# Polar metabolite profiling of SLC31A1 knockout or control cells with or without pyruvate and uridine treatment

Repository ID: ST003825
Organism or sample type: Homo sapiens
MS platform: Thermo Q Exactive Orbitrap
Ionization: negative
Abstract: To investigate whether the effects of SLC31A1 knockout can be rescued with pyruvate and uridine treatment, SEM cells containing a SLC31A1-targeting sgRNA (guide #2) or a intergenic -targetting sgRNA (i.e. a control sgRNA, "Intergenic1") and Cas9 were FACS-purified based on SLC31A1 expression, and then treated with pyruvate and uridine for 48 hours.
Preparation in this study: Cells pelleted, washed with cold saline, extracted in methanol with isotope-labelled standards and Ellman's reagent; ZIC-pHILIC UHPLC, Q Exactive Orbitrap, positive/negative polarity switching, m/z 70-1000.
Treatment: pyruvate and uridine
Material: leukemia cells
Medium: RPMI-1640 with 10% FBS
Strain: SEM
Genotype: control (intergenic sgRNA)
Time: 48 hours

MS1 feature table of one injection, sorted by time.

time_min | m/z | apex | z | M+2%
7.06 | 126.020 | 2.8e5 | - | -
7.06 | 197.031 | 2.6e5 | - | -
7.06 | 361.023 | 2.4e5 | - | -
7.06 | 373.078 | 2.4e5 | - | -
7.06 | 298.003 | 2.3e5 | - | -
7.06 | 317.052 | 2.3e5 | - | -
7.06 | 122.007 | 2.2e5 | - | -
7.06 | 557.020 | 2.2e5 | 1 | -
7.06 | 203.056 | 2.1e5 | - | -
7.06 | 425.057 | 2.0e5 | - | -
7.06 | 201.088 | 1.8e5 | - | -
7.06 | 103.040 | 1.7e5 | - | -
7.06 | 140.035 | 1.6e5 | - | -
7.06 | 123.015 | 1.6e5 | - | -
7.06 | 220.083 | 1.5e5 | - | -
7.06 | 377.053 | 1.5e5 | - | -
7.06 | 292.011 | 1.4e5 | - | -
7.06 | 273.025 | 1.2e5 | - | -
7.06 | 130.999 | 1.2e5 | - | -
7.06 | 288.044 | 1.2e5 | - | -
7.06 | 134.049 | 1.2e5 | - | -
7.06 | 431.065 | 1.2e5 | - | -
7.06 | 221.067 | 1.2e5 | - | -
7.06 | 387.058 | 1.1e5 | - | -
7.06 | 154.981 | 1.1e5 | - | -
7.06 | 233.067 | 9.9e4 | - | -
7.06 | 309.083 | 9.9e4 | - | -
7.06 | 447.059 | 9.8e4 | - | -
7.06 | 181.062 | 9.7e4 | - | -
7.06 | 571.017 | 7.7e4 | - | -
7.08 | 380.986 | 1.3e6 | - | -
7.08 | 319.987 | 3.4e5 | - | -
7.08 | 315.036 | 2.8e5 | - | -
7.08 | 465.070 | 8.9e4 | - | -
7.08 | 406.994 | 8.0e4 | - | -
7.09 | 111.009 | 1.5e6 | - | -
7.09 | 154.015 | 8.5e5 | - | -
7.09 | 217.035 | 7.9e5 | - | -
7.09 | 241.021 | 5.7e5 | - | -
7.09 | 122.025 | 5.4e5 | - | -
7.09 | 150.002 | 5.4e5 | - | -
7.09 | 152.996 | 3.5e5 | - | -
7.09 | 72.993 | 3.3e5 | - | -
7.09 | 143.035 | 2.7e5 | - | -
7.09 | 205.035 | 2.0e5 | - | -
7.09 | 131.024 | 1.8e5 | - | -
7.09 | 229.083 | 1.6e5 | - | -
7.09 | 219.015 | 1.5e5 | - | -
7.09 | 146.025 | 1.4e5 | - | -
7.09 | 182.046 | 1.3e5 | - | -
7.09 | 272.041 | 1.1e5 | - | -
7.09 | 378.032 | 8.5e4 | - | -
7.11 | 275.997 | 1.0e6 | 1 | -
7.11 | 322.004 | 9.1e5 | 1 | 6
7.11 | 232.006 | 9.5e4 | - | -
7.11 | 85.029 | 1.3e6 | - | -
7.11 | 113.024 | 7.0e5 | - | -
7.11 | 278.013 | 5.6e5 | - | -
7.11 | 228.997 | 5.3e5 | 1 | -
7.11 | 193.035 | 4.4e5 | - | -
7.11 | 245.039 | 3.4e5 | - | -
7.11 | 182.995 | 3.3e5 | - | -
7.11 | 159.030 | 3.1e5 | - | -
7.11 | 368.010 | 3.0e5 | - | -
7.11 | 250.065 | 2.5e5 | - | -
7.11 | 349.078 | 2.2e5 | - | -
7.11 | 199.991 | 1.8e5 | - | -
7.11 | 143.108 | 1.8e5 | - | -
7.11 | 405.029 | 1.7e5 | - | -
7.11 | 152.035 | 1.6e5 | - | -
7.11 | 155.035 | 1.6e5 | - | -
7.11 | 495.062 | 1.4e5 | - | -
7.11 | 151.026 | 1.4e5 | - | -
7.11 | 296.476 | 1.4e5 | - | -
7.11 | 115.040 | 1.3e5 | - | -
7.11 | 503.050 | 1.3e5 | - | -
7.11 | 514.030 | 1.3e5 | - | -
7.11 | 125.002 | 1.2e5 | - | -
7.11 | 199.170 | 1.2e5 | - | -
7.11 | 286.060 | 1.1e5 | - | -
7.11 | 125.995 | 1.0e5 | - | -
7.11 | 230.986 | 9.7e4 | - | -
7.14 | 283.264 | 3.0e5 | - | -
7.14 | 124.040 | 1.5e5 | - | -
7.14 | 256.237 | 1.4e5 | - | -
7.14 | 246.005 | 9.0e4 | - | -
7.14 | 269.030 | 7.9e4 | - | -
7.16 | 229.987 | 1.0e6 | - | -
7.16 | 586.993 | 8.9e5 | 1 | -
7.16 | 426.938 | 8.5e5 | - | -
7.16 | 350.976 | 6.6e5 | 1 | 11
7.16 | 276.988 | 5.1e5 | 1 | -
7.16 | 351.012 | 3.7e5 | - | -
7.16 | 275.980 | 3.6e5 | - | -
7.16 | 303.975 | 2.8e5 | - | -
7.16 | 273.977 | 2.7e5 | - | -
7.16 | 335.016 | 2.4e5 | 1 | -
7.16 | 409.044 | 2.3e5 | - | -
7.16 | 261.980 | 1.8e5 | - | -
7.16 | 416.947 | 1.1e5 | - | -
7.16 | 321.985 | 9.2e4 | - | -
7.16 | 111.009 | 1.5e6 | - | -
7.16 | 243.051 | 1.0e6 | 1 | -
7.16 | 265.056 | 1.0e6 | 1 | -
7.16 | 120.070 | 6.2e5 | - | -
7.16 | 460.078 | 5.0e5 | - | -
7.16 | 242.028 | 5.0e5 | 1 | -
7.16 | 287.058 | 4.7e5 | - | -
7.16 | 397.042 | 4.1e5 | 1 | -
7.16 | 381.990 | 2.0e5 | - | -
7.16 | 191.011 | 1.8e5 | - | -
7.16 | 423.058 | 1.8e5 | - | -
7.16 | 225.041 | 1.7e5 | - | -
7.16 | 202.044 | 1.5e5 | - | -
7.16 | 191.013 | 1.4e5 | - | -
7.16 | 343.067 | 1.2e5 | - | -
7.16 | 242.176 | 1.2e5 | - | -
7.16 | 228.013 | 1.1e5 | - | -
7.16 | 293.176 | 9.4e4 | - | -
7.16 | 228.051 | 8.7e4 | - | -
7.16 | 403.052 | 7.8e4 | - | -
7.16 | 153.946 | 7.6e4 | - | -
7.18 | 487.094 | 3.8e5 | - | -
7.18 | 458.903 | 1.3e5 | - | -
7.19 | 141.019 | 1.1e6 | - | -
7.19 | 453.089 | 6.9e5 | 1 | 7
7.19 | 469.084 | 2.6e5 | - | -
7.19 | 248.078 | 2.0e5 | - | -
7.19 | 213.040 | 1.9e5 | - | -
7.19 | 137.024 | 1.7e5 | - | -
7.19 | 151.061 | 1.6e5 | - | -
7.19 | 382.982 | 1.3e5 | - | -
7.19 | 109.029 | 1.1e5 | - | -
7.19 | 216.015 | 1.1e5 | - | -
7.19 | 134.025 | 1.0e5 | - | -
7.19 | 168.013 | 8.9e4 | - | -
7.19 | 192.030 | 7.8e4 | - | -
7.19 | 573.092 | 7.6e4 | - | -
7.21 | 201.041 | 1.1e6 | - | -
7.21 | 219.051 | 4.5e5 | - | -
7.21 | 125.024 | 3.3e5 | - | -
7.21 | 261.076 | 2.6e5 | - | -
7.21 | 144.030 | 2.5e5 | - | -
7.21 | 261.073 | 2.3e5 | - | -
7.21 | 271.046 | 2.2e5 | - | -
7.21 | 127.040 | 1.6e5 | - | -
7.21 | 260.054 | 1.5e5 | - | -
7.21 | 475.070 | 1.0e5 | - | -
7.21 | 545.113 | 8.5e4 | 1 | -
7.23 | 563.108 | 1.3e5 | - | -
7.23 | 488.097 | 7.6e4 | - | -
7.24 | 153.019 | 8.9e5 | - | -
7.24 | 183.030 | 4.0e5 | - | -
7.24 | 98.025 | 2.4e5 | - | -
7.24 | 153.031 | 2.1e5 | - | -
7.24 | 187.098 | 2.0e5 | - | -
7.24 | 212.002 | 1.1e5 | - | -
7.26 | 259.046 | 8.1e5 | - | -
7.26 | 214.036 | 3.4e5 | - | -
7.26 | 261.047 | 2.8e5 | - | -
7.26 | 183.988 | 2.2e5 | - | -
7.26 | 532.120 | 1.8e5 | 1 | -
7.26 | 200.986 | 1.0e5 | - | -
7.26 | 261.173 | 9.1e4 | - | -
7.26 | 264.070 | 8.3e4 | - | -
7.28 | 279.036 | 1.5e5 | - | -
7.29 | 138.986 | 1.2e6 | - | -
7.29 | 259.977 | 7.0e5 | - | -
7.29 | 426.937 | 6.0e5 | - | -
7.29 | 374.078 | 4.4e5 | - | -
7.29 | 345.083 | 4.1e5 | - | -
7.29 | 304.037 | 3.8e5 | - | -
7.29 | 297.047 | 3.8e5 | - | -
7.29 | 189.021 | 3.3e5 | - | -
7.29 | 105.022 | 2.7e5 | - | -
7.29 | 301.068 | 2.4e5 | - | -
7.29 | 121.041 | 2.1e5 | - | -
7.29 | 530.120 | 1.8e5 | - | -
7.29 | 422.997 | 1.8e5 | - | -
7.29 | 379.007 | 1.8e5 | - | -
7.29 | 253.002 | 1.7e5 | - | -
7.29 | 105.048 | 1.7e5 | - | -
7.29 | 104.991 | 1.6e5 | - | -
7.29 | 160.025 | 1.4e5 | - | -
7.29 | 279.073 | 1.1e5 | - | -
7.29 | 181.014 | 1.0e5 | - | -
7.29 | 245.078 | 9.3e4 | - | -
7.29 | 195.051 | 7.9e4 | - | -
7.29 | 167.035 | 7.7e4 | - | -
7.29 | 480.088 | 7.6e4 | - | -
7.31 | 531.116 | 7.5e5 | - | -
7.31 | 369.003 | 1.6e5 | 1 | -
7.31 | 106.023 | 1.3e6 | - | -
7.31 | 180.067 | 1.3e6 | - | -
7.31 | 127.004 | 1.2e6 | - | -
7.31 | 149.046 | 8.5e5 | - | -
7.31 | 105.023 | 3.5e5 | - | -
7.31 | 107.024 | 3.4e5 | - | -
7.31 | 157.123 | 2.8e5 | - | -
7.31 | 241.036 | 1.5e5 | - | -
7.31 | 154.003 | 1.4e5 | - | -
7.31 | 283.045 | 7.7e4 | - | -
7.33 | 393.068 | 1.5e5 | 1 | -
7.34 | 206.031 | 1.4e6 | - | -
7.34 | 189.091 | 1.2e5 | - | -
7.34 | 449.057 | 1.1e5 | - | -
7.34 | 122.007 | 9.0e4 | - | -
7.34 | 176.028 | 7.7e4 | - | -
7.36 | 183.000 | 3.1e5 | - | -
7.36 | 139.051 | 1.5e5 | - | -
7.36 | 84.009 | 1.1e5 | - | -
7.36 | 181.070 | 1.1e5 | - | -
7.36 | 135.986 | 1.1e5 | - | -
7.36 | 136.994 | 1.0e5 | - | -
7.36 | 134.025 | 8.9e4 | - | -
7.36 | 129.092 | 8.2e4 | - | -
7.38 | 425.057 | 1.5e5 | - | -
7.38 | 351.094 | 8.2e4 | - | -
7.39 | 170.994 | 5.1e5 | - | -
7.39 | 476.086 | 3.7e5 | - | -
7.39 | 479.085 | 3.5e5 | - | -
7.39 | 320.044 | 3.2e5 | - | -
7.39 | 95.980 | 2.6e5 | - | -
7.39 | 105.023 | 2.6e5 | - | -
7.39 | 131.018 | 1.7e5 | - | -
7.39 | 475.091 | 1.4e5 | - | -
7.39 | 251.041 | 1.3e5 | - | -
7.39 | 471.100 | 1.2e5 | - | -
7.39 | 503.086 | 1.2e5 | - | -
7.39 | 171.139 | 1.1e5 | - | -
7.39 | 784.155 | 1.0e5 | - | -
7.39 | 505.103 | 8.8e4 | - | -
7.39 | 347.043 | 8.4e4 | - | -
7.39 | 182.094 | 8.3e4 | - | -
7.39 | 156.030 | 8.2e4 | - | -
7.41 | 87.009 | 1.2e6 | - | -
7.41 | 215.020 | 6.0e5 | - | -
7.41 | 330.047 | 2.6e5 | - | -
7.41 | 197.996 | 1.4e5 | - | -
7.41 | 276.073 | 1.2e5 | - | -
7.41 | 478.087 | 9.6e4 | - | -
7.41 | 495.099 | 9.1e4 | - | -
7.44 | 221.030 | 2.7e5 | - | -
7.44 | 406.044 | 2.0e5 | - | -
7.44 | 474.087 | 1.5e5 | - | -
7.44 | 325.067 | 1.1e5 | - | -
7.44 | 263.058 | 1.1e5 | - | -
7.44 | 382.982 | 8.6e4 | - | -
7.44 | 195.051 | 8.5e4 | - | -
7.44 | 94.030 | 8.1e4 | - | -
7.44 | 216.051 | 7.5e4 | - | -
7.46 | 225.004 | 9.8e4 | - | -
7.46 | 106.996 | 4.4e5 | - | -
7.46 | 96.009 | 1.3e5 | - | -
7.46 | 115.076 | 1.1e5 | - | -
7.46 | 199.170 | 1.1e5 | - | -
7.46 | 129.030 | 1.1e5 | - | -
7.46 | 116.983 | 9.5e4 | - | -
7.46 | 460.092 | 8.5e4 | - | -
7.46 | 139.004 | 8.0e4 | - | -
7.46 | 256.023 | 8.0e4 | - | -
7.46 | 105.048 | 7.8e4 | - | -
7.46 | 195.030 | 7.5e4 | - | -
7.48 | 229.036 | 2.8e5 | - | -
7.49 | 218.031 | 3.2e5 | - | -
7.49 | 325.998 | 1.6e5 | - | -
7.49 | 185.987 | 1.4e5 | - | -
7.49 | 189.004 | 1.4e5 | - | -
7.49 | 169.051 | 1.1e5 | - | -
7.49 | 168.013 | 8.9e4 | - | -
7.49 | 251.998 | 8.0e4 | - | -
7.49 | 112.004 | 7.8e4 | - | -
7.49 | 142.051 | 7.4e4 | - | -
7.51 | 575.108 | 2.0e5 | - | -
7.51 | 398.058 | 9.6e4 | - | -
7.51 | 162.041 | 7.9e5 | - | -
7.51 | 127.999 | 2.2e5 | - | -
7.51 | 401.057 | 1.9e5 | - | -
7.51 | 405.068 | 1.7e5 | - | -
7.51 | 96.977 | 1.7e5 | - | -
7.51 | 593.118 | 1.6e5 | - | -
7.51 | 364.053 | 1.5e5 | - | -
7.51 | 333.083 | 1.3e5 | - | -
7.51 | 118.015 | 1.3e5 | - | -
7.51 | 112.012 | 8.8e4 | - | -
7.51 | 468.100 | 8.2e4 | - | -
7.51 | 493.100 | 8.2e4 | - | -
7.51 | 294.083 | 7.8e4 | - | -
7.53 | 341.975 | 2.1e5 | 1 | -
7.53 | 347.062 | 1.1e5 | - | -
7.53 | 523.075 | 9.2e4 | 1 | -
7.54 | 148.033 | 2.0e5 | - | -
7.54 | 198.986 | 1.4e5 | - | -
7.54 | 139.005 | 8.5e4 | - | -
7.56 | 80.965 | 1.3e6 | - | -
7.56 | 426.937 | 1.3e6 | - | -
7.56 | 350.976 | 1.2e6 | - | -
7.56 | 276.987 | 4.6e5 | - | -
7.56 | 273.976 | 3.7e5 | - | -
7.56 | 586.993 | 3.6e5 | 1 | -
7.56 | 275.980 | 3.5e5 | - | -
7.56 | 260.993 | 3.4e5 | - | -
7.56 | 303.975 | 2.5e5 | - | -
7.56 | 362.993 | 2.2e5 | - | -
7.56 | 228.013 | 1.6e5 | - | -
7.56 | 379.007 | 1.6e5 | - | -
7.56 | 352.971 | 1.1e5 | - | -
7.56 | 416.947 | 1.1e5 | - | -
7.56 | 505.065 | 1.1e5 | 1 | -
7.56 | 211.025 | 9.3e4 | - | -
7.56 | 277.994 | 8.6e4 | - | -
7.56 | 227.202 | 8.3e4 | - | -
7.56 | 134.007 | 7.5e4 | - | -
7.56 | 625.951 | 7.4e4 | - | -
7.58 | 571.077 | 1.3e5 | 1 | -
7.59 | 382.063 | 2.4e5 | - | -
7.59 | 234.062 | 1.5e5 | - | -
7.59 | 270.008 | 7.7e4 | - | -
7.61 | 381.079 | 1.2e5 | - | -
7.61 | 76.970 | 4.0e5 | - | -
7.61 | 131.018 | 3.5e5 | - | -
7.61 | 165.019 | 2.8e5 | - | -
7.61 | 403.061 | 2.7e5 | - | -
7.61 | 375.057 | 1.9e5 | - | -
7.61 | 74.025 | 1.8e5 | - | -
7.61 | 93.035 | 1.8e5 | - | -
7.61 | 301.057 | 1.3e5 | - | -
7.61 | 136.994 | 8.3e4 | - | -
7.61 | 455.040 | 7.7e4 | - | -
7.61 | 224.002 | 7.7e4 | - | -
7.63 | 445.100 | 1.4e5 | - | -
7.63 | 360.094 | 8.0e4 | - | -
7.64 | 433.080 | 1.5e6 | 1 | 15
7.64 | 477.070 | 4.0e5 | - | -
7.64 | 432.083 | 3.9e5 | - | -
7.64 | 419.084 | 3.4e5 | 1 | -
7.64 | 378.049 | 3.3e5 | - | -
7.64 | 495.080 | 2.6e5 | - | -
7.64 | 465.070 | 1.9e5 | - | -
7.64 | 377.053 | 1.6e5 | - | -
7.64 | 351.075 | 1.4e5 | - | -
7.64 | 270.946 | 1.3e5 | - | -
7.64 | 405.086 | 1.3e5 | - | -
7.64 | 405.048 | 8.8e4 | - | -
7.64 | 272.944 | 8.5e4 | - | -
7.64 | 431.065 | 7.7e4 | - | -
7.64 | 388.089 | 7.4e4 | - | -
7.66 | 375.074 | 1.6e6 | - | -
7.66 | 276.041 | 1.6e6 | 1 | 35
7.66 | 273.976 | 1.6e6 | - | -
7.66 | 275.979 | 1.5e6 | - | -
7.66 | 260.992 | 1.5e6 | - | -
7.66 | 303.975 | 1.4e6 | - | -
7.66 | 110.991 | 1.3e6 | - | -
7.66 | 218.035 | 1.1e6 | - | -
7.66 | 274.000 | 1.1e6 | 1 | -
7.66 | 233.048 | 8.8e5 | - | -
7.66 | 135.056 | 8.7e5 | - | -
7.66 | 275.013 | 8.3e5 | - | -
7.66 | 323.043 | 7.5e5 | - | -
7.66 | 164.989 | 6.6e5 | - | -
7.66 | 586.993 | 6.4e5 | 1 | -
7.66 | 362.993 | 6.4e5 | - | -
7.66 | 304.037 | 6.0e5 | - | -
7.66 | 362.041 | 5.8e5 | - | -
7.66 | 291.083 | 5.5e5 | - | -
7.66 | 189.052 | 5.5e5 | - | -
7.66 | 287.058 | 5.4e5 | - | -
7.66 | 113.024 | 4.1e5 | - | -
7.66 | 374.078 | 4.1e5 | - | -
7.66 | 416.947 | 4.1e5 | - | -
7.66 | 249.042 | 4.0e5 | - | -
7.66 | 331.048 | 4.0e5 | - | -
7.66 | 458.040 | 3.7e5 | - | -
7.66 | 419.065 | 3.4e5 | - | -
7.66 | 226.018 | 3.3e5 | - | -
7.66 | 437.074 | 3.3e5 | - | -
7.66 | 110.025 | 3.0e5 | - | -
7.66 | 166.054 | 3.0e5 | - | -
7.66 | 333.019 | 2.9e5 | - | -
7.66 | 262.057 | 2.8e5 | - | -
7.66 | 272.089 | 2.8e5 | - | -
7.66 | 407.064 | 2.8e5 | - | -
7.66 | 108.004 | 2.7e5 | - | -
7.66 | 398.957 | 2.7e5 | - | -
7.66 | 319.048 | 2.7e5 | - | -
7.66 | 380.065 | 2.5e5 | - | -
7.66 | 274.057 | 2.5e5 | - | -
7.66 | 91.022 | 2.5e5 | - | -
7.66 | 289.029 | 2.4e5 | - | -
7.66 | 478.102 | 2.3e5 | - | -
7.66 | 321.064 | 2.2e5 | - | -
7.66 | 390.049 | 2.2e5 | - | -
7.66 | 322.003 | 2.2e5 | - | -
7.66 | 408.059 | 2.2e5 | - | -
7.66 | 242.029 | 2.1e5 | - | -
7.66 | 151.997 | 2.0e5 | - | -
7.66 | 295.885 | 1.9e5 | - | -
7.66 | 232.051 | 1.8e5 | - | -
7.66 | 379.069 | 1.8e5 | - | -
